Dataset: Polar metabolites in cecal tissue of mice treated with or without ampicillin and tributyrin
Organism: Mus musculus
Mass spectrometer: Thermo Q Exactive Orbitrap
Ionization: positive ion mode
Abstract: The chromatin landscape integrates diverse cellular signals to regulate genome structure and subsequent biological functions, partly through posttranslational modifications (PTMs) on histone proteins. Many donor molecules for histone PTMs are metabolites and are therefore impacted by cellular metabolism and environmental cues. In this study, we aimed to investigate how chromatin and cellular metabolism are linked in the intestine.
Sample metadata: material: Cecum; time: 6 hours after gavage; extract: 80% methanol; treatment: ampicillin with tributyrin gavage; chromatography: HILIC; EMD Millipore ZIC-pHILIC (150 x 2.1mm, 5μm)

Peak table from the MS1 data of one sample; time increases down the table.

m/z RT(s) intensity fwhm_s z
445.111 553 9.8e4 17 1
235.165 555 7.3e5 11 -
321.202 555 6.5e5 10 -
145.049 555 5.8e5 10 -
71.872 555 1.2e5 8 -
113.071 557 1.1e5 10 -
610.361 557 7.0e4 13 1
152.107 559 6.5e5 15 -
242.100 559 2.3e5 17 -
147.115 559 2.2e5 11 -
351.176 559 1.7e5 15 -
83.060 561 3.5e5 204 -
538.250 561 1.3e5 13 1
132.066 562 3.5e5 21 -
203.103 562 1.8e5 15 -
228.196 562 1.3e5 99 -
230.158 564 1.1e5 26 -
132.053 564 1.0e5 9 -
98.060 564 8.2e4 21 -
111.091 564 6.7e4 8 -
157.170 566 3.3e5 130 -
84.044 566 1.1e5 24 -
180.146 566 1.0e5 13 -
57.021 566 7.8e4 9 -
168.096 566 7.0e4 91 -
647.394 567 1.9e5 13 1
858.445 567 1.8e5 11 1
450.234 567 1.1e5 19 -
520.274 567 1.1e5 15 1
629.383 567 6.7e4 11 1
610.266 567 6.6e4 19 1
749.333 567 6.1e4 11 1
852.391 567 6.0e4 19 1
202.119 568 7.3e5 17 1
133.099 568 5.5e5 15 -
138.116 568 4.3e5 15 -
238.111 568 3.3e5 15 -
135.102 568 2.0e5 99 -
172.097 568 1.1e5 23 -
91.107 568 7.7e4 15 -
64.016 568 6.6e4 13 -
727.351 568 5.7e5 13 1
186.112 570 3.3e5 17 1
194.129 570 2.0e5 13 -
124.087 570 1.7e5 93 -
124.039 570 1.6e5 95 -
191.111 570 1.5e5 66 -
191.164 570 1.2e5 95 -
101.071 570 9.1e4 24 -
89.071 570 8.6e4 64 -
125.107 570 8.1e4 32 -
109.101 570 7.6e4 9 -
311.127 570 7.6e4 13 -
246.145 570 7.2e4 9 -
150.076 570 6.9e4 17 -
124.059 570 6.8e4 19 -
462.268 570 2.8e5 19 1
498.289 570 2.7e5 21 1
480.278 570 2.7e5 19 1
468.250 570 1.7e5 23 1
300.121 572 1.9e5 15 -
240.142 572 1.5e5 63 -
218.139 572 1.4e5 13 -
296.089 572 1.4e5 24 -
91.095 572 1.1e5 13 -
182.056 572 9.9e4 19 -
158.081 572 9.1e4 28 -
217.155 572 8.6e4 13 -
533.326 572 3.0e5 19 1
516.300 572 5.9e4 21 1
515.316 572 5.7e4 21 1
158.118 574 1.6e5 97 -
175.071 574 1.1e5 13 -
200.092 574 8.4e4 11 -
322.107 574 5.7e4 13 -
515.356 574 2.4e5 21 1
482.235 574 9.1e4 19 -
596.256 574 5.9e4 19 -
288.228 576 4.6e5 17 1
94.065 576 3.5e5 15 -
145.119 576 3.2e5 11 -
139.050 576 1.7e5 21 -
182.081 576 1.2e5 26 -
111.055 576 1.0e5 13 -
373.155 576 8.3e4 13 -
415.171 576 8.0e4 17 -
110.071 576 6.3e4 17 -
864.336 576 6.2e4 13 1
112.087 577 1.5e5 40 -
103.131 577 1.1e5 15 -
480.176 578 1.4e5 17 1
439.194 578 5.9e4 19 -
138.043 579 6.4e5 17 -
372.151 579 5.2e5 17 -
286.140 579 3.9e5 21 -
270.085 579 2.0e5 21 -
103.039 579 1.6e5 15 -
314.146 579 1.3e5 11 -
178.072 579 1.3e5 15 -
252.144 579 1.1e5 23 -
395.202 579 1.0e5 15 -
189.123 579 7.0e4 23 -
147.065 581 2.5e5 17 -
133.072 581 2.1e5 17 -
119.070 581 1.7e5 21 -
139.086 581 8.0e4 9 -
152.070 581 5.7e4 11 -
575.125 582 6.4e5 17 1
502.158 582 1.5e5 23 1
442.165 582 1.3e5 26 1
536.185 582 1.1e5 13 -
400.183 583 4.4e5 17 -
160.097 583 2.0e5 28 -
142.086 583 1.8e5 32 -
171.076 583 1.6e5 27 -
99.055 583 1.6e5 97 -
308.047 583 1.4e5 21 -
237.123 583 9.9e4 11 -
151.096 583 9.1e4 19 -
213.094 583 8.3e4 26 -
263.124 583 8.3e4 17 -
89.060 583 7.8e4 19 -
174.076 583 7.5e4 17 -
332.096 583 6.9e4 13 -
500.250 583 5.9e4 21 1
174.124 585 1.5e5 17 -
255.134 585 1.4e5 15 -
87.093 585 1.2e5 8 -
265.112 585 1.0e5 26 -
290.086 585 9.8e4 13 -
129.066 585 7.3e4 36 -
188.092 585 6.0e4 9 -
558.167 585 1.4e5 13 -
176.128 587 5.9e5 19 1
140.082 587 2.2e5 101 -
199.063 587 2.1e5 17 -
146.081 587 2.1e5 51 -
100.050 587 1.9e5 23 -
290.143 587 9.7e4 17 -
229.118 587 5.7e4 8 -
258.108 589 4.3e5 17 1
303.155 589 3.5e5 17 -
126.066 589 2.9e5 19 -
209.092 589 2.4e5 17 -
178.053 589 2.2e5 19 -
252.109 589 1.7e5 107 -
309.042 589 9.9e4 17 -
98.071 589 8.1e4 57 -
161.165 589 7.3e4 11 -
182.060 589 7.1e4 11 -
289.139 591 6.3e5 17 -
133.099 591 5.7e5 13 -
143.154 591 4.9e5 59 -
138.116 591 3.9e5 17 -
370.234 591 3.3e5 21 -
80.049 591 1.7e5 17 -
381.187 591 1.5e5 25 -
156.066 591 1.2e5 44 -
196.080 591 1.1e5 32 -
171.149 591 1.1e5 59 -
306.060 591 9.6e4 15 -
311.121 591 8.7e4 15 -
238.074 591 8.6e4 17 -
138.122 591 8.3e4 13 -
70.065 591 7.9e4 8 -
320.182 591 7.6e4 11 -
376.101 591 7.4e4 10 -
770.307 591 6.2e4 23 -
72.981 593 5.7e5 17 -
139.058 593 5.6e5 11 -
328.139 593 5.2e5 23 -
144.102 593 4.3e5 15 -
87.093 593 1.6e5 8 -
223.111 593 1.2e5 11 -
230.158 593 9.4e4 40 -
91.107 593 8.5e4 19 -
138.091 593 8.4e4 10 -
180.146 593 8.3e4 15 -
115.075 593 8.3e4 23 -
111.092 593 8.3e4 84 -
127.123 593 7.4e4 10 -
310.129 593 7.1e4 21 -
203.139 593 5.7e4 21 -
110.060 593 5.7e4 71 -
535.109 593 1.8e5 23 1
516.229 593 1.2e5 11 1
170.081 594 3.1e5 48 -
353.192 594 2.3e5 15 -
255.145 594 1.1e5 30 -
185.092 594 5.6e4 27 -
438.239 595 1.3e5 19 -
514.251 595 6.2e4 13 1
439.243 595 6.1e4 23 1
431.097 596 7.0e5 19 1
176.092 596 3.6e5 17 -
189.087 596 1.7e5 19 -
343.189 596 1.2e5 15 -
107.967 596 7.9e4 29 -
55.054 596 7.2e4 13 -
174.113 598 4.2e5 21 -
130.061 598 1.3e5 15 -
186.113 598 9.7e4 19 -
137.065 598 9.6e4 69 -
205.090 598 9.3e4 29 -
256.166 598 8.0e4 30 -
101.060 598 7.9e4 19 -
518.224 599 9.0e4 13 1
222.097 600 6.5e5 42 -
116.107 600 1.8e5 19 -
147.092 600 1.2e5 74 -
205.118 600 1.1e5 25 -
290.135 600 8.5e4 19 -
285.156 600 8.5e4 17 -
364.161 600 7.0e4 11 -
158.154 602 5.8e5 21 1
246.108 602 2.6e5 15 1
180.033 602 1.9e5 21 -
159.076 602 1.5e5 15 -
308.091 602 8.8e4 25 -
275.124 602 6.3e4 19 -
88.050 602 6.2e4 36 -
142.123 602 6.2e4 30 -
205.082 602 6.0e4 13 -
585.760 602 6.3e4 38 -
84.044 604 4.3e5 19 -
144.066 604 3.4e5 27 -
145.049 604 1.9e5 17 -
223.101 604 6.9e4 32 -
446.196 604 6.1e5 30 1
486.189 604 1.9e5 36 1
150.113 606 7.3e5 17 1
246.095 606 1.5e5 17 -
127.050 606 1.3e5 19 -
155.118 606 6.2e4 27 -
163.073 606 5.8e4 10 -
184.061 606 5.8e4 15 -
476.177 606 7.7e4 21 1
208.064 608 7.2e5 19 -
160.133 608 6.7e5 11 1
144.048 608 6.2e5 174 -
134.081 608 4.6e5 109 -
102.128 608 4.4e5 38 -
120.065 608 2.7e5 21 -
186.076 608 2.2e5 59 -
244.191 608 1.5e5 78 -
325.161 608 1.2e5 29 -
226.180 608 1.1e5 64 -
279.134 608 1.0e5 42 -
124.059 608 6.9e4 27 -
172.181 608 6.8e4 36 -
262.069 608 6.7e4 21 -
203.103 608 6.7e4 23 -
133.069 608 6.6e4 15 -
104.045 608 5.8e4 19 -
143.118 608 5.8e4 38 -
72.044 610 8.4e4 19 -
74.060 612 1.9e5 95 -
245.161 612 1.3e5 17 -
120.102 612 1.2e5 15 -
193.097 612 1.1e5 17 -
342.202 612 9.6e4 30 -
229.118 612 9.2e4 42 -
128.107 612 7.8e4 42 -
246.134 612 6.9e4 17 -
236.149 614 7.1e5 17 1
322.143 614 3.3e5 17 -
205.101 614 1.2e5 11 -
89.079 614 1.1e5 93 -
130.123 614 8.7e4 63 -
188.128 615 3.6e5 23 -
204.134 615 2.9e5 21 -
238.129 615 1.4e5 19 -
186.087 615 1.3e5 19 -
338.342 615 1.1e5 91 -
150.076 615 1.0e5 21 -
185.128 615 8.2e4 23 -
113.047 615 7.9e4 19 -
223.108 615 6.7e4 15 -
266.075 617 6.7e5 17 1
144.982 617 5.1e5 126 -
106.086 617 2.0e5 93 -
178.107 617 1.3e5 19 -
76.039 617 1.3e5 21 -
101.071 617 8.5e4 63 -
245.090 617 8.3e4 13 -
145.097 617 7.3e4 30 -
455.181 618 5.8e5 15 1
509.161 618 2.2e5 11 1
467.251 618 1.0e5 48 -
282.049 619 5.7e5 19 1
201.087 619 1.7e5 17 -
477.164 620 1.5e5 17 1
505.243 620 8.8e4 29 1
464.207 622 4.9e5 34 1
511.293 622 6.1e4 19 1
102.055 623 5.9e5 8 -
276.144 623 3.8e5 29 -
244.080 623 2.5e5 59 -
61.011 623 2.0e5 8 -
158.165 623 1.0e5 23 -
316.137 623 9.7e4 31 -
133.061 623 8.4e4 11 -
278.223 623 6.8e4 32 -
87.055 623 6.7e4 57 -
395.142 623 6.6e4 8 -
307.122 623 5.9e4 8 -
284.047 623 5.7e4 13 -
471.137 623 2.9e5 21 1
56.050 625 7.6e5 10 -
104.107 625 2.8e5 10 -
297.144 625 1.9e5 76 -
202.056 625 1.5e5 17 -
219.134 625 1.4e5 17 -
246.145 625 1.3e5 27 -
304.116 625 9.7e4 19 -
151.096 625 9.0e4 63 -
103.123 625 8.6e4 11 -
109.101 625 6.4e4 32 -
451.230 625 1.1e5 21 1
350.103 627 3.8e5 15 -
152.070 627 2.1e5 17 -
98.984 627 2.1e5 17 -
187.108 627 1.1e5 42 -
138.066 627 1.1e5 61 -
217.118 627 9.1e4 38 -
106.075 627 8.0e4 52 -
105.051 627 7.7e4 15 -
155.075 627 7.5e4 11 -
388.190 627 7.3e4 17 -
371.148 627 7.1e4 13 -
127.015 629 4.7e5 19 -
72.981 629 4.5e5 19 -
153.057 629 2.2e5 15 -
405.142 629 1.8e5 11 -
298.097 629 1.4e5 93 -
361.146 629 1.3e5 17 -
191.085 629 1.2e5 13 -
525.341 629 6.2e4 19 1
151.058 631 6.3e5 15 -
223.034 631 4.7e5 17 -
155.069 631 4.1e5 17 -
151.055 631 3.2e5 15 -
147.076 631 3.2e5 17 -
87.026 631 2.0e5 17 -
239.008 631 1.6e5 13 -
159.092 631 1.6e5 15 -
356.146 631 1.5e5 11 -
348.170 631 1.3e5 15 -
247.129 631 8.1e4 10 -
157.072 631 8.0e4 15 -
114.128 631 7.4e4 13 -
187.133 631 6.7e4 27 -
105.067 631 6.6e4 10 -
160.060 631 6.5e4 17 -
118.065 631 6.2e4 11 -
503.119 631 5.7e4 17 -
190.013 633 7.5e5 15 -
109.063 633 7.5e5 15 -
105.074 633 7.1e5 74 -
174.039 633 4.1e5 15 -
158.068 633 4.0e5 17 -
72.982 633 3.6e5 8 -
417.246 633 2.7e5 15 1
245.150 633 1.6e5 54 -
416.185 633 1.3e5 19 -
134.031 633 1.0e5 19 -
107.065 633 9.3e4 15 -
201.039 633 7.7e4 12 -
230.186 633 7.4e4 10 -
262.176 633 6.6e4 11 -
194.118 635 4.7e5 33 1
243.053 635 3.6e5 19 -
280.139 635 2.4e5 27 -
260.053 635 2.0e5 63 -
126.055 635 1.7e5 69 -
227.079 635 1.4e5 13 -
146.060 635 1.2e5 13 -
102.066 635 1.1e5 25 -
409.187 635 1.1e5 11 -
204.028 635 1.0e5 15 -
135.044 635 8.2e4 15 -
130.065 635 7.1e4 15 -
203.103 635 6.2e4 23 -
374.108 635 6.0e4 19 -
178.123 635 5.7e4 23 -
649.298 635 5.7e4 15 1
224.113 636 4.0e5 17 -
322.187 636 1.5e5 15 -
113.071 636 8.9e4 88 -
483.164 637 3.0e5 19 1
176.128 638 1.1e5 21 -
244.111 638 8.0e4 17 -
81.017 638 6.4e4 67 -
467.190 639 3.1e5 19 1
678.277 639 2.6e5 17 1
462.234 639 1.2e5 21 1
105.074 640 4.8e5 8 -
265.144 640 1.2e5 19 -
273.048 640 9.4e4 12 -
110.071 640 6.6e4 63 -
